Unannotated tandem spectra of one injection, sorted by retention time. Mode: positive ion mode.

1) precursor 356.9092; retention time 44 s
mz: [90.9771, 220.9344, 287.8860, 288.9218]
i: [100, 89, 6, 33]

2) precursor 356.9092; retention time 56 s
mz: [90.9771, 220.9345, 287.8854, 288.9219, 333.8525]
i: [100, 88, 8, 34, 2]

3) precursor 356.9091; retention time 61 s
mz: [90.9771, 220.9344, 287.8857, 288.9217, 339.1635]
i: [100, 79, 6, 32, 2]

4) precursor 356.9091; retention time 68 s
mz: [90.9771, 220.9344, 287.8847, 288.8900, 288.9215]
i: [100, 80, 6, 2, 37]

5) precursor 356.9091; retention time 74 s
mz: [90.9771, 220.9345, 287.8856, 288.9219]
i: [100, 83, 6, 36]

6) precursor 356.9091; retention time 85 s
mz: [90.9771, 220.9343, 287.8856, 288.9217]
i: [100, 82, 5, 37]

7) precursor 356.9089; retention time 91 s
mz: [90.9771, 220.9344, 287.8841, 288.9215]
i: [100, 75, 6, 35]

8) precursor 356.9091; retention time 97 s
mz: [90.9771, 220.9345, 287.8852, 288.9219]
i: [100, 88, 7, 36]

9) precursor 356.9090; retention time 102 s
mz: [90.9771, 220.9345, 287.8853, 288.9218, 315.8837]
i: [100, 78, 6, 36, 2]

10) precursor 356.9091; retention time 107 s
mz: [90.9771, 220.9345, 287.8861, 288.9220]
i: [100, 84, 6, 37]

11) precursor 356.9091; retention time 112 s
mz: [90.9771, 220.9343, 287.8849, 288.9216]
i: [100, 84, 5, 31]

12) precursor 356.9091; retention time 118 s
mz: [90.9771, 220.9344, 287.8853, 288.9217, 288.9535]
i: [100, 82, 6, 35, 2]

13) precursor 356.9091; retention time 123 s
mz: [90.9771, 220.9343, 287.8841, 288.9217, 305.8948, 308.8031]
i: [100, 87, 7, 35, 2, 2]

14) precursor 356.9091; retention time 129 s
mz: [90.9771, 220.9344, 287.8843, 288.9215, 308.9207]
i: [100, 89, 7, 40, 2]

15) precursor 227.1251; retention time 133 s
mz: [90.9771, 158.9640, 203.9378, 227.1252]
i: [100, 10, 2, 71]

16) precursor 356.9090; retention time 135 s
mz: [90.9771, 220.9344, 227.1257, 287.8857, 288.9217, 308.9182, 311.0775]
i: [100, 78, 3, 6, 36, 2, 3]

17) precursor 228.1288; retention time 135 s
mz: [88.9689, 90.9480, 90.9771, 91.9805, 105.9350, 107.9506, 113.9643, 114.9716, 118.9428, 123.9455, 125.9611, 128.9508, 135.9453, 136.9530, 141.9587, 145.9296, 146.9612, 153.9559, 159.9681, 163.9401, 181.9507, 186.9561, 204.9656, 228.1294]
i: [2, 5, 15, 4, 9, 2, 1, 1, 3, 7, 1, 20, 8, 2, 2, 2, 13, 5, 2, 50, 29, 19, 2, 100]

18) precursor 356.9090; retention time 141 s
mz: [90.9771, 220.9343, 287.8851, 288.9215]
i: [100, 77, 6, 38]

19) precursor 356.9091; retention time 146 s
mz: [90.9771, 220.9344, 287.8846, 288.9214]
i: [100, 80, 6, 34]

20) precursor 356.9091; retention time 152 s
mz: [90.9771, 220.9345, 227.1254, 287.8839, 288.9218, 308.8666, 311.0781]
i: [100, 86, 4, 6, 36, 2, 8]

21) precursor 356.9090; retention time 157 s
mz: [90.9771, 220.9344, 287.8854, 288.9215]
i: [100, 78, 6, 36]

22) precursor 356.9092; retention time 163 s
mz: [90.9771, 220.9344, 287.8851, 288.9217, 308.7575]
i: [100, 84, 6, 38, 2]

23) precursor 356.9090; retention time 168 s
mz: [90.9771, 220.9343, 287.8849, 288.9214]
i: [100, 88, 5, 36]

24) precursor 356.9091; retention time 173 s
mz: [90.9771, 220.9344, 287.8851, 288.9216]
i: [100, 89, 6, 34]

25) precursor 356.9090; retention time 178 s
mz: [90.9771, 220.9344, 287.8853, 288.9217]
i: [100, 87, 5, 38]

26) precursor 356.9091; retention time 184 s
mz: [90.9771, 220.9344, 287.8849, 288.9217]
i: [100, 87, 7, 38]

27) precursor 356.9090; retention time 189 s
mz: [90.9771, 220.9344, 287.8851, 288.9215]
i: [100, 76, 5, 32]

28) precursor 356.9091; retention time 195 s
mz: [90.9772, 220.9345, 287.8830, 288.9219]
i: [100, 75, 4, 34]

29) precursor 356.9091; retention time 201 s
mz: [90.9771, 220.9344, 287.8848, 288.9218]
i: [100, 85, 5, 37]

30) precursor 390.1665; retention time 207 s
mz: [88.9786, 89.0602, 90.9772, 133.0858, 136.1347, 167.8211, 174.0137, 200.0103, 218.0209, 249.9561, 336.1345, 354.1462, 356.8508, 372.1551]
i: [46, 4, 8, 3, 2, 2, 11, 16, 18, 2, 9, 100, 2, 4]

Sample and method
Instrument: Q Exactive
Sample: method: Q Exactive, positive mode, top5 DDA; material: standard 7-hydroxy-L-NGG; run type: standard
Study: Pseudonitzschia Cell Extracts 191228
